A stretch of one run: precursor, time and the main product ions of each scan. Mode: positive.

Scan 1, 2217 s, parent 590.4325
505.3319 46
530.6178 132
546.7244 50
572.5146 255
573.4736 999

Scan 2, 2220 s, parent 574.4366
473.4425 705
515.4525 304
516.5214 776
517.3593 228
518.5110 226
539.5196 225
555.8958 458
556.6077 999
557.5331 636
565.5502 267

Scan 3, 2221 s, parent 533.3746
255.3004 45
421.3200 53
459.5069 122
473.6501 785
474.4233 999
475.4664 209
477.3913 63
514.9113 105
515.5698 530
516.4956 157

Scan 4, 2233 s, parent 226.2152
123.1153 53
141.1183 133
150.1969 266
166.0993 516
167.1770 999
184.2073 64
193.2006 67
197.8941 69
208.1906 326
209.2074 273

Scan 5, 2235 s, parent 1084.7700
227.1913 429
255.2247 999
255.9008 68
299.3216 46
359.4313 46
531.4844 78
1067.8784 199

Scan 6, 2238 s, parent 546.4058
473.4846 184
486.5807 135
487.4604 45
488.3762 52
490.3911 75
503.2578 48
528.4828 390
529.4681 999
537.9893 123

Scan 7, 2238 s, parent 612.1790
149.0448 131
221.0843 217
239.0948 132
285.0098 104
299.0616 138
301.0587 114
355.0700 637
356.0705 365
357.0676 999
417.0348 125

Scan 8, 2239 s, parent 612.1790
221.1118 42
355.1387 555
356.1547 346
357.1320 999
357.8420 66
373.2441 55
579.1558 81
593.6846 43
594.5658 53
595.3761 136

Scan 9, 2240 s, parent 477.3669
363.3167 58
403.2532 96
420.3646 76
421.4003 182
431.4842 63
433.4307 52
441.5276 58
445.4197 80
459.3887 999
460.3659 459

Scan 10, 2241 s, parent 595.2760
239.2966 283
322.1294 255
535.2891 95
537.5561 55
561.2122 59
576.6505 81
577.6069 334
578.3345 999

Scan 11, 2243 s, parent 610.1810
149.0449 163
221.0842 247
239.0948 176
281.0513 119
285.0097 283
299.0619 214
355.0700 999
400.9850 100
415.0368 94
418.9955 73

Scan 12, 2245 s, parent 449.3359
123.1289 40
291.3278 50
389.4796 152
391.3637 56
393.1532 82
405.3536 54
413.4540 59
431.4575 999
432.8490 313

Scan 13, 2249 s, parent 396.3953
307.3592 72
308.3752 51
312.3193 69
322.7553 51
336.3361 79
337.2606 114
338.2620 54
360.4402 97
378.4231 999
379.3940 558

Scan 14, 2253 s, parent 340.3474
304.3759 197
305.3664 457
322.3641 408
323.3947 999

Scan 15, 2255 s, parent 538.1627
149.0449 620
167.0555 215
281.0513 427
282.0520 209
283.0485 517
299.0617 800
300.0624 378
301.0590 999
361.0262 206
417.0348 919

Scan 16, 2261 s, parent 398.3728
223.1109 72
267.2428 91
299.2423 316
321.1691 60
338.3317 930
339.3012 214
366.4412 92
380.4298 999
381.4126 573
382.0861 80

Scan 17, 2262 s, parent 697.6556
369.2419 253
599.6016 579
600.6586 195
621.7047 171
637.5923 140
638.5928 230
639.5710 139
679.5893 999
680.6880 373
681.4438 135

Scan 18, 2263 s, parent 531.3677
307.2493 172
403.3442 140
418.4016 143
471.4559 285
473.4634 195
475.3965 388
488.4034 149
495.5089 164
513.5067 999
514.4754 347

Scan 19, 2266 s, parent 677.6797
322.3417 45
338.3733 568
339.3935 999
340.3723 583
659.6177 80

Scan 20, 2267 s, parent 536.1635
149.0448 513
167.0554 158
221.0841 106
223.0634 99
281.0511 581
299.0617 999
341.0178 77
344.9761 203
359.0282 159
415.0363 439

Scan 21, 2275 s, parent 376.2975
99.0924 103
156.8976 116
305.1372 101
316.3506 103
321.3118 94
341.2497 492
358.2539 999
359.2616 865
360.1720 114
371.6815 132

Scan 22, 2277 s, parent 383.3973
95.0857 150
99.0442 271
109.1010 170
284.3315 245
285.3344 999
311.3319 198
324.3331 126
327.0768 87
351.3635 124
365.3599 129

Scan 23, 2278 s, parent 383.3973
295.2814 68
323.3014 256
325.3222 72
327.0620 80
337.3316 70
347.3271 111
351.4140 411
365.3923 999
366.4027 80
383.3924 933

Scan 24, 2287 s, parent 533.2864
327.2403 305
343.2541 301
383.3333 260
445.3914 401
459.3839 396
487.4207 270
514.8723 999
516.5486 755
524.8722 467
525.4841 423

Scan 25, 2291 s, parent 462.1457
95.0857 219
324.9789 169
341.0188 241
359.0292 999
362.1343 180
394.2953 169
402.2508 199
429.0902 232
444.3886 204
457.1731 180

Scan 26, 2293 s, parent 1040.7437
227.1613 536
255.2317 999
1023.3593 47
1024.0028 174

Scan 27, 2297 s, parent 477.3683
417.2664 84
419.3400 117
421.3784 59
431.4539 60
433.4143 57
441.5309 73
445.5023 67
447.4997 84
459.4742 999
460.3672 423

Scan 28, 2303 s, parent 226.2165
100.1299 125
141.1778 85
150.1450 184
155.1696 84
166.1806 355
167.1677 999
168.1715 102
180.1953 47
208.2101 297
209.1096 250

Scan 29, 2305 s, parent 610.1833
149.0449 147
221.0842 248
239.0947 166
281.0512 122
285.0097 292
299.0618 212
355.0700 999
400.9848 104
415.0367 98
418.9956 77

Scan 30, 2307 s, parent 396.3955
228.2892 41
310.9626 57
323.3612 999
337.3578 66
338.3898 70
352.2797 53
355.3483 48
360.3795 74
378.4420 599
379.3319 310

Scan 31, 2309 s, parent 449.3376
221.1931 74
305.3796 49
337.4141 61
348.3397 59
389.4377 98
393.3849 56
413.4702 112
431.4411 999
432.4302 183
433.2557 310

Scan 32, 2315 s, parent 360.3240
233.1170 71
236.2831 78
243.1302 65
278.2347 106
283.1336 82
301.1334 77
305.1846 416
325.2458 254
342.2587 999
343.2736 789

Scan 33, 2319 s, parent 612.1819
149.0449 338
221.0843 359
239.0948 209
285.0096 374
287.0067 289
299.0618 242
301.0588 205
355.0700 622
356.0706 390
357.0676 999

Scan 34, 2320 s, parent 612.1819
283.2041 40
355.1135 505
356.1551 347
357.1255 999
373.2520 62
579.1899 97
594.5892 62
595.3937 105

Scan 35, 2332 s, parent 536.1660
149.0450 486
167.0556 161
221.0843 94
223.0637 89
281.0515 558
299.0621 999
341.0180 76
344.9767 215
359.0289 160
415.0370 440

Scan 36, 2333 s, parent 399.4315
101.0598 436
101.0962 137
111.0441 999
129.0546 778
143.0104 196
199.0730 999
231.1740 279
267.1209 176
299.1628 168
381.3913 426

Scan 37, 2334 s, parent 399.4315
129.0045 128
199.1058 104
231.1588 90
255.1565 999
273.1739 309
299.1332 730
300.1909 54
339.2477 58
381.3392 380
382.3427 47

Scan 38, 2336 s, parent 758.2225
149.0449 220
184.0732 999
221.0840 159
281.0511 257
299.0617 491
341.0177 145
355.0696 246
359.0283 315
415.0363 294
429.0886 149

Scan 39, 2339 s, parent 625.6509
312.3564 490
313.3632 999
314.3530 674
341.4094 46
565.4912 43
607.5538 112
608.4400 85

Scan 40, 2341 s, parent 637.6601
337.0238 90
393.0865 171
525.1788 353
581.2416 999

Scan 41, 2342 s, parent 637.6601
312.3596 239
326.3942 999
581.3364 649
582.4299 135
619.5513 153
620.6522 46
628.9917 61

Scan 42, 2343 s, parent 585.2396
211.2178 182
340.1406 117
566.6512 75
568.1625 999

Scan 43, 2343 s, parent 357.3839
184.2058 179
209.0788 75
212.2368 100
268.9958 110
285.0097 289
286.0096 192
287.0065 999
288.0069 129
338.3774 86
339.3462 217

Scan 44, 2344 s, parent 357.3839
115.0903 219
209.1848 141
245.2005 999
267.1750 143
269.0817 592
283.1910 181
299.1798 154
312.3872 876
338.8231 233
340.2858 255

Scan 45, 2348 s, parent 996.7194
227.1306 628
255.2398 999
487.3942 44
978.7456 54
979.9176 276

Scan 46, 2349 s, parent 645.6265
334.3274 999
335.0128 67
533.5562 70
569.2983 61
585.4452 68
601.4822 57
610.5011 73
627.6481 404
628.6729 161
636.9767 89

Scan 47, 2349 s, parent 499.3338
387.2080 130
443.2706 999
499.3333 159

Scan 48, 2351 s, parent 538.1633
149.0448 742
167.0554 266
281.0510 481
283.0482 524
299.0616 826
300.0622 417
301.0586 999
346.9742 278
361.0257 230
417.0346 780

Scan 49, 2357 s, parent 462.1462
95.0853 435
108.0176 246
109.1010 426
123.0803 338
123.1169 323
137.0957 452
149.0444 457
341.0158 723
359.0294 999
390.1427 281

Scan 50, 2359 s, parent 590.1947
505.5472 55
530.4977 58
531.6262 51
571.5706 103
572.5023 264
573.4913 999

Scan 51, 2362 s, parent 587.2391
211.1538 170
342.0453 84
499.4290 40
527.2931 62
529.5399 46
551.5551 42
568.5695 138
569.7150 518
570.3370 999

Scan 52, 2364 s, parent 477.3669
209.1795 56
370.1678 53
403.3380 72
415.4283 76
417.3796 116
419.4124 83
421.4797 63
441.4500 84
459.3831 999
460.3026 520

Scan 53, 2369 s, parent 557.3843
371.3696 145
481.4147 123
483.4054 144
497.4004 302
499.5615 159
501.4663 247
522.4896 127
538.6692 338
539.5140 999
540.4983 560

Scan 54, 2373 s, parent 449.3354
165.1251 171
183.1625 80
239.2930 43
345.3809 45
375.3342 58
389.3523 151
403.4959 92
407.4153 51
431.4713 999
432.9297 380

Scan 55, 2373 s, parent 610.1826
149.0448 164
221.0840 251
239.0946 156
281.0509 115
285.0095 289
299.0616 211
355.0696 999
400.9843 104
415.0363 96
418.9952 72

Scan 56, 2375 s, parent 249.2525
118.0681 256
132.1227 999
231.2047 105

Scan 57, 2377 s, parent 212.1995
86.0742 771
100.1315 218
116.0281 69
123.1164 146
133.8692 53
137.9763 100
153.1773 561
166.2007 271
176.1883 151
194.2266 999

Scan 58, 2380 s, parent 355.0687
267.0247 959
284.3516 999
285.2913 337
295.1520 75
309.3638 42
321.3863 73
336.3624 62
337.3511 235

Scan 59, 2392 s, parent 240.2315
100.1276 447
111.1422 50
141.0229 174
150.1263 50
181.2206 999
194.2083 53
198.2213 64
222.2093 283
223.2454 198

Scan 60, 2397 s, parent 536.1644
149.0450 516
167.0555 157
221.0843 92
223.0635 97
281.0513 569
299.0619 999
341.0181 75
344.9764 214
359.0286 161
415.0367 446

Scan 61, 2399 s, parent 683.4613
341.0876 155
429.1544 999
502.8319 205
503.6632 132
552.8088 237
623.5621 166
624.6576 956
625.3888 158
665.5670 456
666.5162 585

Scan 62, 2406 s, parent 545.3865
355.3344 84
469.3555 90
471.3711 132
485.4911 223
487.5863 111
489.5158 268
509.5904 86
526.5829 134
527.5175 999
528.3277 234

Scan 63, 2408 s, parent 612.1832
149.0448 619
221.0841 530
239.0946 385
285.0096 999
286.0099 408
287.0065 770
299.0618 453
301.0590 397
355.0698 617
357.0674 996

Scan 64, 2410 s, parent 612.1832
221.1067 64
283.1284 45
355.1221 547
356.1016 335
357.1117 999
373.2407 63
579.2829 57
593.8782 57
594.6772 49
595.4399 81

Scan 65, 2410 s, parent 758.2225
149.0448 230
184.0732 999
221.0841 160
281.0510 270
299.0617 464
341.0176 144
355.0695 249
359.0285 301
415.0362 280
429.0886 131

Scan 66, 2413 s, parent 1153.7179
550.0054 514
681.6615 548
691.6933 622
844.9391 602
846.6935 577
868.8594 645
903.8691 710
908.7068 505
1003.7831 654
1023.8314 999

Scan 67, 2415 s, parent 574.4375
319.3460 133
461.5628 246
487.4849 280
489.2366 186
490.3907 168
518.6298 145
539.4913 191
556.5004 999
557.5098 633
565.6373 219

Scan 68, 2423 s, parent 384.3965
310.3354 126
311.3328 114
324.2839 297
328.3955 126
338.4117 125
340.0192 132
349.3930 92
356.4180 200
366.4123 999
367.3951 818

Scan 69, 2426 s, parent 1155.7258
371.1750 208
801.7635 189
877.6033 259
1038.9120 272
1064.1575 999
1068.9451 204
1096.0671 392
1127.2151 225
1138.1318 296
1139.0138 246

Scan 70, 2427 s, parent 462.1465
443.5382 54
445.2168 999

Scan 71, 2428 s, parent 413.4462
101.0599 58
111.0443 126
129.0546 140
171.0049 136
189.0156 289
301.1413 999
302.1420 145
310.3108 43

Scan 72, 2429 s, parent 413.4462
255.1868 192
269.2041 316
273.2307 122
301.2220 413
325.0025 123
353.3622 209
355.2722 118
367.3297 96
395.2818 999
396.3887 193

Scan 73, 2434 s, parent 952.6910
227.2053 675
255.2633 999
487.5187 40
515.5424 49
935.1017 62
935.8455 157

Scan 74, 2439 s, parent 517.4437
363.3479 155
405.3883 999
445.4690 43
499.4235 45
502.5872 137

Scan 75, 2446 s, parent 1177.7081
884.6074 136
885.6108 417
886.6132 999
1133.7181 99
1177.7076 89

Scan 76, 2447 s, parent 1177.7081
884.7932 142
885.8516 461
886.8053 999
1159.9474 56

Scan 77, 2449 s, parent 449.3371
123.1340 51
361.2325 60
375.4059 60
389.2527 101
391.4601 140
393.3699 60
417.4230 45
431.4668 999
432.3635 162
433.2615 169

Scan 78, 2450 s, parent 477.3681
370.2647 111
403.3032 85
417.3573 143
419.3711 166
421.3639 92
433.4979 86
445.4091 107
458.4685 99
459.4407 999
460.3387 587

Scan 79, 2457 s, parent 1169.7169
317.2977 742
565.4883 425
575.4813 549
716.7097 654
812.6272 529
878.9194 999
904.7220 648
1010.3136 483
1082.7856 723
1152.8134 793

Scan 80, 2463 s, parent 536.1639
149.0449 506
167.0555 157
221.0843 105
223.0636 101
281.0513 570
299.0619 999
341.0178 79
344.9765 204
359.0286 166
415.0366 434

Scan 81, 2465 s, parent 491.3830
389.3648 41
403.4030 48
431.4613 105
435.4878 61
445.5335 56
473.4806 999
474.4943 86
482.7307 60
483.8032 56

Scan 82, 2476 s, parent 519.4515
363.4058 59
364.3943 141
405.4316 155
406.3899 779
407.4051 999
459.1781 40
463.5056 50
501.5002 238
503.4492 66
504.5602 198

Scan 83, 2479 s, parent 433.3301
99.1322 218
127.0793 667
141.1129 779
149.0549 111
275.1030 999
289.1588 912
293.2968 530
307.3168 474
321.0024 601
322.9943 585

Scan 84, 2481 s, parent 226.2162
100.1172 233
141.1335 184
155.1644 88
166.0657 721
167.1480 999
168.1482 125
169.1076 108
184.1394 100
208.1650 626
209.0857 269

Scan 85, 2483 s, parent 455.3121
315.2265 180
329.3279 215
353.2301 127
367.3582 150
395.2540 282
397.2849 169
413.4942 182
436.7499 170
437.5086 999
438.5235 291

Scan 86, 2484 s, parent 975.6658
255.1763 225
854.0568 242
875.7338 273
889.7524 336
890.7935 999
901.6875 259
931.9899 280
957.8743 841
958.5742 518
966.8048 319

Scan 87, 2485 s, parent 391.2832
71.0606 89
113.0928 280
148.9899 856
167.0218 165
261.0308 240
279.1484 999
373.4193 128

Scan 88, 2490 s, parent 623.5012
286.2550 115
337.3636 289
339.3162 999
503.4857 75
563.6378 52
605.6376 128

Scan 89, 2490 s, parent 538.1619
149.0450 776
281.0513 505
282.0517 236
283.0483 600
299.0618 857
300.0624 431
301.0589 999
346.9744 279
361.0265 223
417.0348 803

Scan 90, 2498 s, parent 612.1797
149.0448 308
221.0840 353
239.0947 235
285.0096 358
287.0066 316
299.0614 228
301.0589 192
355.0697 633
356.0705 393
357.0675 999

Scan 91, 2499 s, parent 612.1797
281.0198 53
283.1252 45
355.1070 548
356.1152 420
357.0700 999
373.1699 54
579.2244 85
594.6931 60
595.4745 67

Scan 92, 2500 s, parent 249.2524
118.1406 328
132.1427 999

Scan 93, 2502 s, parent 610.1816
149.0448 162
221.0840 240
239.0945 157
281.0512 121
285.0095 295
299.0616 223
355.0697 999
400.9847 99
415.0360 107
418.9951 86

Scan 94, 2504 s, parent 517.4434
363.3492 131
405.3691 999
499.5806 66
502.5206 130

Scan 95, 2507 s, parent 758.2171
149.0447 298
184.0732 999
221.0841 169
225.0425 155
281.0510 249
299.0616 450
341.0176 154
355.0695 172
359.0284 361
415.0360 212

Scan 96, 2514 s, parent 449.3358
291.2745 79
389.3224 153
391.4234 70
393.4075 108
405.3295 63
413.5052 118
417.4854 77
431.4229 999
432.4693 151
433.2252 269

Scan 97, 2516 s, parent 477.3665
193.2200 73
225.1010 56
393.3499 62
417.3086 127
419.4301 165
421.3785 100
431.3596 58
433.2853 95
459.3972 999
460.2945 737

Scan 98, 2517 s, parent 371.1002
149.0446 54
266.9988 133
282.3168 103
285.0096 999
299.0624 64
300.3259 299
301.3297 61
325.3263 65
352.3915 55
355.0698 577

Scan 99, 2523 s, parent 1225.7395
838.6909 347
877.8799 473
1063.5354 353
1069.6509 393
1128.0028 399
1138.9636 515
1140.7588 380
1179.7349 784
1195.9252 449
1207.9946 999

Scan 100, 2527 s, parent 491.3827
191.1607 188
255.2916 261
361.4076 201
403.4199 637
431.5178 999
435.4815 183
449.5514 203
463.5064 173
474.5294 570
483.0048 567

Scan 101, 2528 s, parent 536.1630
149.0450 485
167.0555 156
221.0844 99
223.0635 93
281.0513 576
299.0620 999
341.0179 69
344.9765 201
359.0287 153
415.0368 417

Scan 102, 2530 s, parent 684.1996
149.0448 414
167.0555 151
221.0840 331
225.0429 391
239.0948 228
285.0097 348
299.0618 210
341.0179 476
355.0700 311
359.0286 999

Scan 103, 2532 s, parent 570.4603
368.4255 456
369.4192 999
370.4076 260

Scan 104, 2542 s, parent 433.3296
98.9843 999
149.0232 629
208.9532 145
210.9493 184

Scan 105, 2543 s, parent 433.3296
85.1109 170
127.1003 436
141.0519 602
275.1049 985
289.1642 999
293.1203 256
307.2760 181
320.9608 360
322.9085 307
415.3101 125

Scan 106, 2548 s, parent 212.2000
86.1050 654
97.0681 94
135.9181 81
148.1780 85
152.1007 792
154.1618 293
174.1515 110
177.2164 226
180.1098 98
194.1475 999

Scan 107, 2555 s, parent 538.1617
149.0448 798
167.0554 236
281.0510 477
282.0510 229
283.0484 528
299.0616 793
300.0621 402
301.0587 999
346.9741 330
417.0345 569

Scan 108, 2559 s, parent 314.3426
83.0670 190
206.2224 102
226.1558 195
239.2311 153
254.2036 374
255.3106 118
258.3164 251
268.2689 134
292.7961 136
297.3444 999

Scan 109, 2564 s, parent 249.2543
118.0983 246
132.0962 999
231.1286 146

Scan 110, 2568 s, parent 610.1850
149.0449 174
221.0842 260
227.2004 73
239.0948 173
281.0512 123
285.0097 295
299.0619 220
355.0700 999
400.9849 104
415.0365 103

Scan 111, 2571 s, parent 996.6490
665.3070 503
796.6370 485
854.7557 556
865.6775 523
911.8953 998
933.6855 571
937.0229 581
960.4092 496
978.7916 999
979.8702 938

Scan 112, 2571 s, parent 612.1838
149.0450 120
221.0841 197
239.0948 141
285.0096 98
299.0621 132
301.0590 118
355.0700 576
356.0704 365
357.0675 999
417.0351 124

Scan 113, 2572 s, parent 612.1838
283.2521 50
325.3063 241
326.2719 67
355.1205 512
356.1060 341
357.1185 999
373.2742 49
579.1472 95
594.7131 64
595.4735 86

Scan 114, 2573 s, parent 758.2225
149.0449 214
184.0733 999
221.0841 160
281.0512 283
299.0618 490
341.0178 167
355.0701 247
359.0284 323
415.0364 311
429.0888 156

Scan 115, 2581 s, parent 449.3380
123.0793 73
165.1582 65
361.2624 49
389.2498 57
390.7247 43
393.2698 47
413.4956 112
431.4110 999
432.2708 66
433.2325 160

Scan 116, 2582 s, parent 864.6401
227.2111 583
255.2658 999
463.3015 192
487.4266 46
509.3075 679
846.7590 55
847.7462 369

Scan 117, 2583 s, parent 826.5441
184.0948 490
627.8670 329
641.6757 230
739.5787 474
741.7905 557
767.7722 628
768.6931 295
770.6774 239
808.8596 999
809.8728 231

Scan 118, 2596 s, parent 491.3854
403.1772 96
431.3885 151
433.3991 106
434.4632 65
445.5056 41
455.4950 87
473.4384 999
474.3206 89
483.0274 112

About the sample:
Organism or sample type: Homo sapiens
MS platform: LTQ Orbitrap Velos
Preparation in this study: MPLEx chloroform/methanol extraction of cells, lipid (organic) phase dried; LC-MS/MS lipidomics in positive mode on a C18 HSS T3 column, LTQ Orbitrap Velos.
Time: 48 h
Treatment: mock infection (control)
Material: primary lung fibroblasts
Method: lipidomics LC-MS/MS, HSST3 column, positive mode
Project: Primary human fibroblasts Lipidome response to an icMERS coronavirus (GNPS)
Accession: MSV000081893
